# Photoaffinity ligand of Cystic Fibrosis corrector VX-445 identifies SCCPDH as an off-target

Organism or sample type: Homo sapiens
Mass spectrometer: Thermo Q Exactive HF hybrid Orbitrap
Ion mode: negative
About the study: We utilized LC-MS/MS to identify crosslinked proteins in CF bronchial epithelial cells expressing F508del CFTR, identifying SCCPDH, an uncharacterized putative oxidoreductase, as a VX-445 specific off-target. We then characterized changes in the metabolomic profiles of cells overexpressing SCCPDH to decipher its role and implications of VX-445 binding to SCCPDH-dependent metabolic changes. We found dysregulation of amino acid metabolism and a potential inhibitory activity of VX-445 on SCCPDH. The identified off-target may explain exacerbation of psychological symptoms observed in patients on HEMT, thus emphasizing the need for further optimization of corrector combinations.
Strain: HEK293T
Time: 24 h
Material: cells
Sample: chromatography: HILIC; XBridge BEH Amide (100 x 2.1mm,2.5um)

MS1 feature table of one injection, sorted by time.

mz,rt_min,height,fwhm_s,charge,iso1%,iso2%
434.872,11.16,9.1e4,7,1,9,-
378.868,11.16,2.8e4,18,-,-,-
440.838,11.16,4.3e4,10,-,-,-
91.030,11.16,2.7e4,4,-,-,-
89.024,11.17,2.5e5,4,-,-,-
564.831,11.17,3.8e4,6,1,14,-
112.985,11.17,1.7e5,4,-,-,-
118.965,11.17,7.9e4,1,-,-,-
175.959,11.18,1.2e5,7,-,-,-
118.966,11.18,6.9e4,5,-,-,-
90.010,11.19,5.5e4,6,-,-,-
116.928,11.19,8.9e4,7,-,-,-
100.933,11.19,4.7e4,7,-,-,-
158.978,11.20,6.2e4,2,-,-,-
104.025,11.21,3.9e4,7,-,-,-
178.948,11.21,7.8e4,3,-,-,-
132.867,11.22,4.5e4,6,-,-,-
89.024,11.24,2.3e5,2,-,-,-
116.928,11.24,9.4e4,2,-,-,-
134.047,11.24,5.9e4,24,-,-,-
178.949,11.24,5.7e4,7,-,-,-
132.867,11.26,4.8e4,2,-,-,-
89.024,11.26,2.3e5,3,-,-,-
158.978,11.27,6.3e4,2,-,-,-
107.025,11.27,4.4e4,2,-,-,-
112.985,11.28,1.8e5,2,-,-,-
116.928,11.28,1.1e5,3,-,-,-
248.910,11.28,4.0e4,91,-,-,-
100.933,11.28,3.9e4,2,-,-,-
524.940,11.28,2.8e4,82,-,-,-
146.961,11.29,1.9e5,3,-,-,-
121.040,11.29,2.6e4,3,-,-,-
338.989,11.30,6.9e4,11,1,8,-
104.025,11.30,4.0e4,9,-,-,-
90.010,11.31,5.4e4,3,-,-,-
116.928,11.36,1.4e5,6,-,-,-
158.978,11.37,5.9e4,1,-,-,-
112.985,11.37,1.7e5,2,-,-,-
78.959,11.38,2.0e5,21,-,-,-
191.019,11.39,6.5e4,5,-,-,-
107.025,11.39,4.5e4,10,-,-,-
605.075,11.39,2.6e4,6,1,36,-
90.010,11.40,5.6e4,5,-,-,-
604.071,11.40,1.4e5,6,-,-,-
158.978,11.42,5.8e4,3,-,-,-
191.019,11.42,6.8e4,4,-,-,-
146.961,11.43,1.3e5,4,-,-,-
104.025,11.43,4.0e4,12,-,-,-
91.030,11.43,2.7e4,18,-,-,-
90.010,11.44,5.7e4,6,-,-,-
106.041,11.44,8.7e4,1,-,-,-
116.928,11.45,1.5e5,3,-,-,-
100.933,11.45,5.5e4,5,-,-,-
109.040,11.45,3.4e4,11,-,-,-
115.920,11.45,3.0e4,2,-,-,-
112.985,11.46,1.8e5,5,-,-,-
146.960,11.46,1.2e5,2,-,-,-
158.978,11.46,5.5e4,4,-,-,-
112.985,11.49,1.8e5,4,-,-,-
158.978,11.49,5.7e4,2,-,-,-
146.960,11.50,1.2e5,3,-,-,-
91.030,11.51,2.7e4,7,-,-,-
146.961,11.52,1.1e5,2,-,-,-
116.928,11.54,1.4e5,7,-,-,-
78.959,11.54,1.9e5,8,-,-,-
109.040,11.57,3.5e4,5,-,-,-
116.928,11.58,1.3e5,6,-,-,-
146.961,11.59,1.0e5,3,-,-,-
90.010,11.61,5.8e4,13,-,-,-
158.978,11.61,5.1e4,2,-,-,-
96.960,11.61,2.4e4,108,-,-,-
91.030,11.63,2.7e4,3,-,-,-
89.024,11.64,2.4e5,6,-,-,-
146.961,11.64,9.6e4,2,-,-,-
158.978,11.64,5.0e4,2,-,-,-
112.985,11.65,1.9e5,5,-,-,-
134.047,11.65,6.6e4,3,-,-,-
109.040,11.65,3.7e4,7,-,-,-
95.025,11.65,3.4e4,74,-,-,-
191.019,11.66,7.0e4,1,-,-,-
107.025,11.66,4.8e4,4,-,-,-
91.030,11.67,2.9e4,9,-,-,-
78.959,11.68,1.7e5,2,-,-,-
191.019,11.69,8.1e4,5,-,-,-
132.867,11.69,5.1e4,16,-,-,-
134.047,11.70,5.5e4,2,-,-,-
89.024,11.71,2.3e5,8,-,-,-
134.046,11.72,5.2e4,2,-,-,-
158.978,11.74,4.7e4,6,-,-,-
132.867,11.74,4.4e4,3,-,-,-
78.959,11.75,1.8e5,3,-,-,-
116.928,11.76,1.5e5,8,-,-,-
90.010,11.76,5.3e4,4,-,-,-
78.959,11.76,1.7e5,2,-,-,-
107.025,11.76,4.9e4,2,1,9,-
158.978,11.77,4.6e4,6,-,-,-
132.867,11.78,5.3e4,3,-,-,-
191.019,11.79,8.4e4,3,-,-,-
107.024,11.79,4.7e4,2,-,-,-
91.030,11.79,2.6e4,2,-,-,-
116.928,11.80,1.5e5,3,-,-,-
90.010,11.81,5.1e4,2,-,-,-
107.025,11.81,4.6e4,3,-,-,-
78.959,11.82,1.8e5,5,-,-,-
146.961,11.82,7.9e4,4,-,-,-
547.958,11.82,7.9e4,300,-,-,-
91.030,11.83,3.0e4,3,-,-,-
191.019,11.84,9.5e4,4,-,-,-
109.040,11.84,3.5e4,10,-,-,-
106.041,11.84,6.5e4,7,-,-,-
90.010,11.84,5.5e4,8,-,-,-
100.933,11.85,4.3e4,5,-,-,-
116.928,11.85,1.4e5,4,-,-,-
134.047,11.85,6.5e4,15,-,-,-
78.959,11.86,1.8e5,5,-,-,-
107.025,11.86,4.9e4,4,-,-,-
338.989,11.87,1.1e5,10,1,7,-
191.019,11.87,1.0e5,1,-,-,-
104.025,11.87,3.9e4,3,-,-,-
158.978,11.88,4.2e4,6,-,-,-
146.961,11.88,7.7e4,1,-,-,-
191.019,11.89,1.0e5,1,-,-,-
146.961,11.91,7.2e4,21,-,-,-
91.030,11.91,2.7e4,4,-,-,-
191.019,11.92,1.1e5,4,-,-,-
112.985,11.92,2.1e5,10,-,-,-
107.025,11.93,4.8e4,3,-,-,-
106.041,11.93,5.4e4,15,-,-,-
116.928,11.94,1.3e5,9,-,-,-
109.040,11.96,3.9e4,18,-,-,-
190.928,11.98,4.7e4,59,-,-,-
226.927,11.99,3.4e4,48,-,-,-
146.965,12.00,2.4e4,20,-,-,-
132.867,12.01,5.5e4,14,-,-,-
107.025,12.01,4.6e4,6,-,-,-
112.985,12.02,2.0e5,8,-,-,-
158.978,12.04,4.4e4,1,-,-,-
107.025,12.05,4.9e4,2,-,-,-
190.928,12.06,4.1e4,1,-,-,-
116.928,12.07,1.3e5,2,-,-,-
100.933,12.07,3.6e4,10,-,-,-
78.959,12.09,1.8e5,9,-,-,-
132.867,12.09,4.9e4,1,-,-,-
146.965,12.09,2.3e4,5,-,-,-
158.978,12.10,4.2e4,44,-,-,-
107.025,12.11,5.0e4,6,-,-,-
78.959,12.12,1.7e5,7,-,-,-
91.030,12.12,2.9e4,12,-,-,-
112.985,12.12,2.0e5,2,-,-,-
116.928,12.12,1.2e5,2,-,-,-
190.928,12.14,5.0e4,13,-,-,-
194.946,12.14,3.0e4,177,-,-,-
112.985,12.15,2.0e5,4,-,-,-
132.867,12.15,6.6e4,6,-,-,-
94.005,12.15,2.6e4,56,-,-,-
90.010,12.16,5.7e4,12,-,-,-
116.928,12.16,1.2e5,2,-,-,-
90.010,12.18,5.5e4,4,-,-,-
116.928,12.22,1.2e5,4,-,-,-
95.025,12.24,3.4e4,40,-,-,-
89.024,12.24,2.3e5,7,-,-,-
132.867,12.25,6.5e4,2,-,-,-
134.047,12.25,6.2e4,18,-,-,-
78.959,12.26,1.7e5,7,-,-,-
90.010,12.26,5.4e4,2,-,-,-
146.965,12.26,2.8e4,10,-,-,-
134.047,12.29,5.3e4,1,-,-,-
132.867,12.29,7.1e4,1,-,-,-
107.025,12.29,5.0e4,6,1,7,-
190.928,12.30,4.8e4,1,-,-,-
134.047,12.31,6.1e4,4,-,-,-
116.928,12.31,1.1e5,2,-,-,-
90.010,12.31,5.8e4,5,-,-,-
89.024,12.32,2.3e5,2,-,-,-
112.985,12.32,2.1e5,4,-,-,-
89.024,12.34,2.3e5,4,-,-,-
132.867,12.34,6.6e4,4,-,-,-
91.030,12.35,3.0e4,14,-,-,-
78.959,12.36,1.7e5,2,-,-,-
116.928,12.36,1.1e5,7,-,-,-
134.047,12.38,6.0e4,3,-,-,-
91.030,12.38,3.0e4,5,-,-,-
132.867,12.39,7.0e4,3,-,-,-
190.928,12.40,5.3e4,6,-,-,-
191.019,12.41,1.5e5,7,-,-,-
146.961,12.41,5.1e4,8,-,-,-
112.985,12.42,2.0e5,2,-,-,-
78.959,12.42,1.7e5,17,-,-,-
190.928,12.42,5.3e4,3,-,-,-
132.867,12.43,7.3e4,3,-,-,-
106.041,12.43,6.8e4,17,-,-,-
134.047,12.43,6.4e4,3,-,-,-
132.867,12.45,7.1e4,1,-,-,-
191.019,12.46,1.4e5,3,-,-,-
112.985,12.48,1.9e5,2,-,-,-
121.040,12.48,3.5e4,98,-,-,-
132.867,12.49,7.0e4,1,-,-,-
216.928,12.49,2.9e4,124,-,-,-
191.019,12.51,1.5e5,2,-,-,-
90.010,12.51,5.9e4,12,-,-,-
95.025,12.51,3.3e4,12,-,-,-
91.030,12.51,2.9e4,5,-,-,-
190.928,12.52,5.5e4,6,-,-,-
132.867,12.53,7.7e4,6,-,-,-
89.024,12.54,2.4e5,14,-,-,-
84.009,12.54,2.4e4,128,-,-,-
146.965,12.55,2.8e4,18,-,-,-
116.928,12.56,1.1e5,18,-,-,-
107.025,12.56,5.1e4,3,-,-,-
146.938,12.56,4.1e4,17,-,-,-
146.961,12.57,5.1e4,13,-,-,-
190.928,12.58,5.8e4,1,-,-,-
190.928,12.60,5.9e4,2,-,-,-
109.040,12.61,3.6e4,7,1,9,-
106.041,12.62,6.5e4,10,1,5,-
134.047,12.63,6.4e4,22,-,-,-
132.867,12.64,7.7e4,4,-,-,-
90.010,12.64,5.9e4,10,-,-,-
104.025,12.64,4.5e4,57,-,-,-
95.025,12.64,3.6e4,30,-,-,-
112.985,12.65,2.0e5,10,-,-,-
116.025,12.65,2.8e4,271,-,-,-
132.867,12.67,6.9e4,2,-,-,-
107.025,12.67,4.9e4,7,-,-,-
112.985,12.67,1.9e5,2,-,-,-
112.985,12.72,2.0e5,4,-,-,-
146.961,12.72,4.0e4,2,-,-,-
116.928,12.75,1.1e5,6,-,-,-
146.961,12.75,4.1e4,47,-,-,-
109.040,12.77,3.7e4,7,-,-,-
91.030,12.80,3.0e4,10,-,-,-
90.010,12.80,5.2e4,1,-,-,-
164.956,12.80,3.7e4,114,-,-,-
112.985,12.81,2.1e5,8,-,-,-
132.867,12.82,7.9e4,1,-,-,-
90.010,12.82,5.8e4,6,-,-,-
134.047,12.84,5.4e4,2,-,-,-
132.867,12.86,7.5e4,1,-,-,-
146.938,12.88,4.4e4,10,-,-,-
109.040,12.88,3.8e4,11,-,-,-
104.025,12.89,4.5e4,10,-,-,-
107.025,12.89,5.2e4,7,-,-,-
158.978,12.89,3.7e4,34,-,-,-
90.010,12.91,5.7e4,4,-,-,-
112.985,12.91,2.1e5,1,-,-,-
132.867,12.91,7.9e4,2,-,-,-
89.024,12.92,2.3e5,14,-,-,-
78.959,12.92,1.6e5,5,-,-,-
106.041,12.92,8.2e4,13,-,-,-
112.985,12.94,2.0e5,2,-,-,-
116.928,12.94,9.4e4,3,-,-,-
134.047,12.94,6.0e4,2,-,-,-
146.938,12.94,4.9e4,12,-,-,-
190.928,12.96,6.5e4,13,-,-,-
132.867,12.97,7.3e4,2,-,-,-
112.985,12.98,2.0e5,1,-,-,-
191.019,12.98,1.7e5,13,-,-,-
90.010,13.00,5.8e4,6,-,-,-
91.030,13.00,3.0e4,12,-,-,-
104.025,13.00,4.2e4,3,-,-,-
89.025,13.01,2.1e5,1,-,-,-
191.019,13.02,1.8e5,4,-,-,-
78.959,13.02,1.6e5,8,-,-,-
132.867,13.02,8.3e4,3,-,-,-
190.928,13.02,6.3e4,6,-,-,-
116.928,13.04,9.6e4,8,-,-,-
89.025,13.04,2.3e5,1,-,-,-
112.985,13.04,2.0e5,9,-,-,-
90.010,13.05,6.0e4,3,-,-,-
104.025,13.06,4.3e4,2,-,-,-
90.010,13.08,5.2e4,3,-,-,-
107.025,13.08,5.0e4,2,1,9,-
112.985,13.09,2.0e5,3,-,-,-
106.041,13.09,7.5e4,10,-,-,-
190.928,13.09,6.5e4,3,-,-,-
132.867,13.12,8.4e4,6,-,-,-
107.025,13.12,5.2e4,3,-,-,-
116.928,13.13,8.6e4,3,-,-,-
109.040,13.14,3.8e4,12,-,-,-
190.928,13.14,5.9e4,4,-,-,-
89.024,13.16,2.3e5,11,-,-,-
104.025,13.16,4.7e4,26,-,-,-
95.025,13.16,3.4e4,9,-,-,-
112.985,13.16,2.0e5,6,-,-,-
132.867,13.16,8.6e4,8,-,-,-
90.010,13.16,6.3e4,8,-,-,-
91.030,13.16,3.2e4,9,-,-,-
107.025,13.18,5.1e4,1,-,-,-
107.025,13.21,5.4e4,2,-,-,-
191.019,13.22,1.9e5,3,-,-,-
146.965,13.22,3.4e4,55,-,-,-
116.928,13.24,9.9e4,6,-,-,-
109.040,13.25,3.9e4,6,-,-,-
90.010,13.25,5.4e4,3,1,6,-
107.024,13.25,5.0e4,1,-,-,-
91.030,13.26,3.0e4,2,-,-,-
112.985,13.26,2.1e5,3,-,-,-
121.040,13.26,3.4e4,29,-,-,-
191.019,13.27,1.9e5,5,-,-,-
190.928,13.29,6.5e4,4,-,-,-
89.024,13.29,2.3e5,8,-,-,-
95.025,13.29,3.7e4,19,-,-,-
112.985,13.30,2.1e5,6,-,-,-
90.010,13.30,5.8e4,5,-,-,-
107.025,13.30,5.5e4,8,-,-,-
91.030,13.30,3.0e4,3,-,-,-
106.041,13.31,1.1e5,8,1,5,-
132.867,13.31,8.1e4,3,-,-,-
132.867,13.33,7.9e4,5,-,-,-
109.040,13.33,4.4e4,18,-,-,-
191.019,13.34,1.9e5,6,-,-,-
116.928,13.34,9.4e4,5,-,-,-
134.047,13.34,6.5e4,26,-,-,-
78.959,13.35,1.5e5,16,-,-,-
91.030,13.35,3.2e4,6,-,-,-
132.867,13.37,7.1e4,1,-,-,-
190.928,13.38,6.1e4,5,-,-,-
146.938,13.41,4.7e4,23,-,-,-
89.024,13.41,2.2e5,2,-,-,-
91.030,13.41,3.0e4,3,-,-,-
132.867,13.43,7.9e4,5,-,-,-
106.041,13.45,7.0e4,5,1,6,-
190.928,13.45,6.4e4,2,-,-,-
90.010,13.45,6.2e4,7,-,-,-
107.025,13.45,5.6e4,6,-,-,-
191.019,13.47,1.9e5,4,-,-,-
134.047,13.48,6.6e4,4,-,-,-
132.867,13.48,7.7e4,2,-,-,-
190.928,13.49,6.1e4,2,-,-,-
190.928,13.51,5.7e4,1,-,-,-
106.041,13.51,6.6e4,3,-,-,-
91.030,13.52,3.2e4,5,-,-,-
558.901,13.52,2.4e4,132,-,-,-
104.025,13.52,4.4e4,2,-,-,-
132.867,13.54,8.5e4,3,-,-,-
134.047,13.54,6.7e4,1,-,-,-
158.978,13.54,3.3e4,16,-,-,-
576.912,13.54,2.8e4,187,-,-,-
116.928,13.55,1.0e5,6,-,-,-
190.928,13.55,6.1e4,3,-,-,-
604.907,13.55,4.1e4,172,-,-,-
191.019,13.57,2.0e5,3,1,7,-
89.024,13.58,2.3e5,11,-,-,-
132.867,13.59,7.7e4,3,-,-,-
78.959,13.61,1.5e5,19,-,-,-
146.938,13.61,4.2e4,5,-,-,-
146.961,13.61,3.6e4,38,-,-,-
134.047,13.61,6.5e4,6,-,-,-
90.010,13.62,5.8e4,12,-,-,-
132.867,13.63,7.2e4,2,-,-,-
91.030,13.64,3.1e4,11,-,-,-
190.928,13.65,7.5e4,5,-,-,-
134.047,13.65,6.1e4,2,-,-,-
134.047,13.67,6.7e4,4,-,-,-
190.928,13.68,6.1e4,1,-,-,-
95.025,13.68,3.3e4,11,-,-,-
132.867,13.68,7.9e4,4,-,-,-
190.928,13.70,6.5e4,3,-,-,-
109.040,13.70,4.1e4,11,-,-,-
112.985,13.71,2.1e5,8,-,-,-
191.019,13.71,2.0e5,6,-,-,-
106.041,13.71,9.7e4,15,-,-,-
121.040,13.73,3.3e4,17,-,-,-
112.985,13.74,1.9e5,2,-,-,-
134.047,13.74,6.4e4,3,-,-,-
191.019,13.75,1.9e5,3,-,-,-
91.030,13.75,3.1e4,6,-,-,-
190.928,13.75,6.5e4,3,-,-,-
116.928,13.76,9.3e4,4,-,-,-
132.867,13.80,7.7e4,4,-,-,-
158.978,13.80,3.4e4,80,-,-,-
89.024,13.80,2.2e5,11,-,-,-
112.985,13.80,2.1e5,5,-,-,-
116.928,13.81,8.9e4,8,-,-,-
134.047,13.81,6.9e4,6,-,-,-
116.025,13.81,2.7e4,70,-,-,-
91.030,13.82,3.1e4,11,-,-,-
107.025,13.83,5.7e4,16,-,-,-
95.025,13.84,3.4e4,5,-,-,-
112.985,13.85,2.1e5,2,-,-,-
191.019,13.85,1.8e5,7,-,-,-
109.040,13.85,4.1e4,10,-,-,-
190.928,13.86,6.1e4,1,-,-,-
90.010,13.87,6.2e4,3,-,-,-
89.024,13.88,2.2e5,4,-,-,-
146.938,13.89,4.3e4,18,-,-,-
132.867,13.91,8.3e4,6,-,-,-
90.010,13.91,5.4e4,2,-,-,-
191.019,13.95,1.9e5,11,-,-,-
106.041,13.95,6.0e4,2,-,-,-
190.928,13.95,5.9e4,3,-,-,-
164.956,13.96,3.7e4,105,-,-,-
112.985,13.96,2.1e5,8,-,-,-
134.047,13.96,6.5e4,5,-,-,-
104.025,13.96,4.3e4,4,-,-,-
90.010,13.97,6.1e4,4,-,-,-
190.928,13.98,6.2e4,4,-,-,-
132.867,13.99,6.9e4,1,-,-,-
109.040,14.00,4.4e4,7,-,-,-
132.867,14.01,8.2e4,4,-,-,-
